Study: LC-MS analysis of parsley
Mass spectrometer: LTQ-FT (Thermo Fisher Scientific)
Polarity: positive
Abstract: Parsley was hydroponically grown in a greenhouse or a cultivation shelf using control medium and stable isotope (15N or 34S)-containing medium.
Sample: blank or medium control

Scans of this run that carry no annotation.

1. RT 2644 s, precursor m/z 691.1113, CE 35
mz,intensity
683.5213,12
673.1317,100
672.1942,32
656.2935,19
654.8191,28
649.9131,29
648.7870,12
647.3710,13
645.0865,45
631.0740,20
627.3437,14
619.0231,7
615.4698,34
609.9808,48
597.5938,12
590.8150,22
565.2463,7
535.4225,21
507.2025,19
504.2354,26
439.2249,10
388.8223,10
367.2342,10
323.1511,31
243.0926,24
223.1696,18

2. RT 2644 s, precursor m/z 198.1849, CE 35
mz,intensity
181.1705,8
180.0172,43
157.0377,58
139.1770,8
135.0703,20
128.1205,27
125.0025,13
124.0185,8
121.0487,38
114.1561,28
111.0318,23
109.1342,10
107.1000,50
106.1177,19
104.9484,21
100.0980,23
96.9253,86
95.0694,43
93.0391,21
86.0983,17
85.0332,13
83.0627,100
81.0883,38
78.9679,15
72.0697,30
70.9506,19
68.9802,46
67.0166,14

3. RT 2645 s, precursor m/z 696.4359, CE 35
mz,intensity
679.3741,100
673.3088,5
650.3261,3
635.7469,3
634.5461,4
441.1006,4
353.1628,4
313.0914,3

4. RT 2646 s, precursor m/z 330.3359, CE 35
mz,intensity
312.3875,100
289.0134,4
106.0807,5
102.0186,4

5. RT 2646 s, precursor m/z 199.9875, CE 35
mz,intensity
158.9027,100

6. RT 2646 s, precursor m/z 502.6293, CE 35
mz,intensity
485.3428,100
482.0766,18
473.5272,6
461.1662,34
459.9777,9
457.7679,26
455.2341,6
444.2722,21
443.2965,8
442.6805,25
439.2586,5
429.1076,5
413.2764,16
324.3907,12
306.8619,18
279.1415,5
278.1126,16
250.0236,4
211.9101,3
186.2099,4
184.2249,25
177.0435,20

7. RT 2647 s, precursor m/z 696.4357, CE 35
mz,intensity
679.4391,100
678.7117,12
591.6121,4
397.3225,3

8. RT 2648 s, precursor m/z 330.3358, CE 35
mz,intensity
313.3397,4
312.3687,100
288.9229,4
286.2963,5
106.0769,5
102.0325,4

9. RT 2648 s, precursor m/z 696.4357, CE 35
mz,intensity
681.9676,3
680.3531,53
679.3283,100
675.1519,3
581.4030,5
579.2310,9
573.3547,4
485.3967,10
397.0266,5
353.3451,3
312.9345,3
308.8379,4
288.2186,7
221.0975,3

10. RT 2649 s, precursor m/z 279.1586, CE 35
mz,intensity
262.2408,4
261.2068,20
251.2896,4
237.8322,16
221.2605,4
209.2384,4
204.9704,100
167.0240,21
149.0046,25

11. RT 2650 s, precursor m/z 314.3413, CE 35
mz,intensity
296.3416,100
273.0612,5

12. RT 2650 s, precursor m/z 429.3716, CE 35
mz,intensity
414.2257,5
412.4771,5
411.4759,100
410.8180,27
401.9216,8
393.3626,30
383.0801,12
341.1906,4
330.9666,4
327.3491,4
317.3719,5
308.9811,7
295.1811,5
289.2665,15
271.2020,11
261.2853,9
253.2340,5
247.0707,12
235.2402,8
233.2713,5
219.0893,5
193.2082,5
177.1332,4
175.0141,9
161.1049,6
159.1263,5
149.1172,5
133.0726,4

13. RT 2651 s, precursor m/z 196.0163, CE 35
mz,intensity
178.0566,10
177.1294,10
163.1045,4
154.9502,100
153.1891,5
151.9564,4
151.1866,4
149.1494,4
139.1496,11
137.9802,99
135.0853,11
124.0312,6
110.0699,3
90.0813,3

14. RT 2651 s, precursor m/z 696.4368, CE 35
mz,intensity
680.4612,54
679.3810,100
676.0688,10
661.2415,5
656.0278,6
644.6697,6
636.3216,3
634.4647,6
397.1633,5
353.1682,3
309.0363,5
221.0952,6

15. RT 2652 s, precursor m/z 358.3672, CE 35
mz,intensity
341.3734,9
340.3757,100
106.0241,4

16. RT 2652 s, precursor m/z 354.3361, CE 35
mz,intensity
336.2338,9
326.3954,100

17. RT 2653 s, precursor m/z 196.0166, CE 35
mz,intensity
179.8842,3
179.0909,7
178.1204,13
177.1296,11
154.9367,77
152.9916,5
151.9640,8
151.1570,6
139.0498,16
138.0100,100
135.0897,6
133.1241,4
110.1083,4
89.0506,4

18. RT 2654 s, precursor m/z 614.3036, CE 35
mz,intensity
612.3416,5
604.4950,31
597.3344,34
596.1743,100
592.4687,18
587.0340,9
579.2271,8
578.2466,27
573.8046,6
573.1920,29
571.8516,10
570.2776,11
569.1305,24
567.8657,32
554.3513,9
540.7432,6
524.9551,15
516.2233,6
465.0410,18
459.4720,21
443.8229,7
430.2385,7
405.4731,9
343.0977,12
293.3153,8
287.0183,19
227.0972,8
194.2261,6

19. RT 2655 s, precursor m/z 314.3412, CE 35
mz,intensity
296.3482,100
286.3371,60
273.0848,5

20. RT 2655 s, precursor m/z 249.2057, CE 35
mz,intensity
231.1405,27
221.2079,6
207.9852,4
203.1676,4
193.0461,3
174.9793,7
172.9516,100
117.0477,8
114.9180,24
100.9079,5

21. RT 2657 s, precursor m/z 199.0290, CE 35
mz,intensity
181.0873,6
180.1711,6
157.9127,100
135.1233,3
128.1699,7
120.9881,12
114.0013,7
111.0593,14
107.0315,11
100.0758,7
97.1071,20
95.0057,11
92.9831,11
85.9954,4
83.0560,19
81.0008,11
78.9985,5
72.0496,4
68.9590,12
67.0718,4

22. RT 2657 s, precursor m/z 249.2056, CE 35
mz,intensity
231.0643,38
221.2360,3
207.9790,6
207.0873,4
203.0592,6
193.1056,5
175.0429,7
173.0412,100
116.9489,13
109.1288,4
101.1211,5

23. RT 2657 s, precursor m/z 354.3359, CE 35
mz,intensity
342.3958,9
337.2812,15
336.3190,100
319.2103,5
313.9152,8
313.1538,16
309.1796,4
308.2909,18
267.1921,8
239.0562,3
203.9711,4
113.1030,4

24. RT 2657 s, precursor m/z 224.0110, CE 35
mz,intensity
208.0944,8
207.2603,22
206.1517,8
205.1570,9
200.9710,5
182.9850,100
153.1085,10
152.0798,6
137.1196,3

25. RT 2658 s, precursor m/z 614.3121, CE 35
mz,intensity
604.6591,10
600.1760,5
597.4046,69
596.3066,100
595.2747,6
591.0544,22
576.8199,7
572.8879,12
568.5406,7
560.0908,6
552.3701,6
526.2650,8
521.3472,17
506.8051,17
498.1018,9
466.0381,9
463.2236,5
439.7333,8
432.9052,16
381.3820,8
376.2029,6
358.1453,5
344.7458,8
309.0759,5
300.9880,5
286.7097,10
264.9120,13
228.2352,7

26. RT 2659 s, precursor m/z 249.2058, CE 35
mz,intensity
231.1142,20
220.9778,8
208.0385,6
202.9837,5
193.1019,4
191.0881,5
175.0150,10
173.0211,100
116.8776,7
114.9379,35
101.0255,6

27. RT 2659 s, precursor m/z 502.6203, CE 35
mz,intensity
492.7018,6
485.3671,100
483.9297,35
479.5551,6
461.8863,3
461.0232,9
457.2557,18
454.9381,31
449.1360,6
440.7445,7
438.7461,6
409.1272,9
400.2336,9
393.3035,9
366.3368,7
329.9807,7
303.3100,5
274.2991,7
273.2116,3
247.0493,7
213.0771,4
185.2201,5
169.1587,8

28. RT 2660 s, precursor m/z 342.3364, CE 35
mz,intensity
324.3835,86
314.3843,100
296.3115,8

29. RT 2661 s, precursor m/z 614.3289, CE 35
mz,intensity
612.0353,14
604.7556,11
597.6473,10
596.9841,89
595.9377,100
593.7000,13
586.8867,23
581.5654,21
578.1282,10
576.3970,17
568.6767,9
567.9697,23
567.3411,9
543.6181,8
539.4446,17
533.9655,12
528.9925,6
527.0556,7
507.9763,12
501.8369,59
475.3087,7
457.5085,8
412.4138,9
407.4962,7
404.9156,8
364.3531,10
343.1538,7
273.1099,12

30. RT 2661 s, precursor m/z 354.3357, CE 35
mz,intensity
342.4147,6
338.1246,7
337.3045,23
336.3323,100
332.7696,3
331.6884,4
327.7224,3
324.1987,8
318.3454,7
313.0410,19
312.2445,7
310.3368,6
309.2938,21
308.3603,10
302.9056,4
301.0631,9
296.1542,3
295.0606,4
291.1235,4
267.2461,7
190.2353,4
114.9497,4

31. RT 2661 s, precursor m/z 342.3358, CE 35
mz,intensity
324.3591,69
314.3838,100
296.2074,4

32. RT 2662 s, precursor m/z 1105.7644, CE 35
mz,intensity
1090.2308,17
1087.1921,31
1068.6764,94
1062.4476,100
1031.3776,65
1005.6324,39
918.1138,26
774.0236,34

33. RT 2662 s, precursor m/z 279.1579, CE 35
mz,intensity
261.2067,26
243.2967,4
238.0621,10
237.1940,6
235.2105,3
233.1947,4
221.0645,4
205.0121,100
203.2264,3
201.1216,6
166.9827,14
148.9186,33

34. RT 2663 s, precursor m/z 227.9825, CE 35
mz,intensity
210.1125,6
200.0696,4
187.0181,100

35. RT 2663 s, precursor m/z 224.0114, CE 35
mz,intensity
208.0368,13
206.1105,11
205.1843,11
200.7965,10
195.0196,5
182.9218,100
153.0007,13
152.0396,11

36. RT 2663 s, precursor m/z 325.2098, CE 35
mz,intensity
307.3702,6
269.1778,100
268.1458,77
213.1758,3
212.1766,4

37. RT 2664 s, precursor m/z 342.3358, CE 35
mz,intensity
337.9814,11
327.1487,19
325.3722,100
319.0556,45
315.3583,35
310.0663,16
306.3642,25
301.2752,82
298.9338,21
293.1339,16
281.1365,25
278.1111,18
270.2465,26
268.9708,25
257.9852,21
232.1046,11
231.1542,15
218.8540,11
202.9784,11
197.0623,14
195.2008,17
176.1954,22
164.9375,12
162.1223,25
151.9784,10
148.0149,12
144.9073,24
111.1505,14

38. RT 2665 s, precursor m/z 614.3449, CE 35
mz,intensity
599.5925,30
597.4608,90
596.5010,100
595.8766,98
593.2564,13
592.1541,14
590.7255,31
590.0970,28
586.4534,27
578.4767,18
573.6976,19
569.2538,10
568.0098,28
543.9356,15
528.5362,35
515.7053,15
510.7308,14
487.6577,68
410.9476,11
403.4741,10
349.0795,10
340.2996,10
331.3207,14
287.8201,10
287.0488,18
269.1795,19
242.9499,13
174.9571,17

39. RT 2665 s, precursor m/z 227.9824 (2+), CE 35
mz,intensity
210.1094,9
186.8414,100

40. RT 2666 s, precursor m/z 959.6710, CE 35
mz,intensity
945.1429,100
940.7338,50
938.8594,22
936.5530,26
921.7390,52
916.1003,16
896.6707,52
895.6879,19
840.7921,45

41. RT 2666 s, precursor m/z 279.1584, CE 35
mz,intensity
263.1146,4
261.1420,27
258.8136,4
251.1347,8
243.1905,5
238.0154,13
237.0812,7
233.2211,3
219.1916,5
205.0398,100
201.0594,4
166.9462,21
149.0195,42

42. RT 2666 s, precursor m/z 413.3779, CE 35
mz,intensity
396.3813,4
395.4610,100
385.3656,5
384.4579,4
367.1900,5
353.3229,3
301.1823,13
273.2947,6
255.0338,10
241.1479,4
159.1540,4

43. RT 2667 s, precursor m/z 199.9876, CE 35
mz,intensity
158.8496,100

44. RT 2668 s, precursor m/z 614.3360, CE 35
mz,intensity
606.4171,16
599.9196,6
598.6564,12
597.1918,58
596.1490,100
577.6458,10
572.9163,6
570.3547,5
568.0692,19
566.3467,6
561.3717,4
551.9404,17
541.5333,12
538.2975,8
526.1911,8
482.5220,32
464.3287,8
442.1428,10
418.8676,11
375.2559,8
364.1420,5
307.2594,4
300.8000,6
298.9387,5
272.9911,18
270.8803,10
264.7086,19
229.0632,8

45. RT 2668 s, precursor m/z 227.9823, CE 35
mz,intensity
210.1241,6
209.0002,3
186.8876,100

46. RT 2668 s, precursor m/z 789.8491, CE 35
mz,intensity
772.5458,47
771.6633,100
767.2344,14
764.5042,25
758.2165,22
746.3868,34
740.8614,41
737.2180,16
727.4015,26
679.8497,28
635.3421,20
626.2111,8
580.7610,29
578.4080,11
527.1578,27
506.5289,31
481.5013,13
460.2210,28
411.7797,31
369.0925,7
343.2149,7

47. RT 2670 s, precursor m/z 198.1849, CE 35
mz,intensity
180.0932,33
162.9503,19
157.0755,55
142.0955,9
137.9805,8
135.1453,10
128.1480,23
125.0212,14
121.1245,50
114.0798,26
110.9883,36
109.0264,9
106.9718,66
106.0231,12
104.9369,14
100.0978,29
96.9720,100
95.0922,57
93.0131,43
86.0299,16
85.0703,10
83.0503,88
81.0794,46
79.0728,18
72.0386,21
71.0880,12
68.9956,43
66.9873,15

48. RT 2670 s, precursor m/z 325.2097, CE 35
mz,intensity
307.0685,7
269.2369,100
268.1759,83
211.9927,4

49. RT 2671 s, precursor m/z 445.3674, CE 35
mz,intensity
429.2887,4
428.2664,4
427.2574,100
423.4730,3
404.2350,3
403.4940,8
399.1436,9
391.3750,5
381.2942,4
311.3145,3
305.2087,3
297.0913,3
287.3100,4
283.0058,3
271.2500,5

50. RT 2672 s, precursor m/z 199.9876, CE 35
mz,intensity
158.8638,100

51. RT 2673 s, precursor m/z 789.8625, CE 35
mz,intensity
774.0472,100
772.8481,82
772.0947,72
771.1027,90
768.3572,23
767.6304,4
679.3107,22
643.6258,14
634.6586,25
595.9360,15
570.7799,5
505.1786,15
464.4476,7
451.2634,100
442.2732,19
371.2064,11
267.2923,12
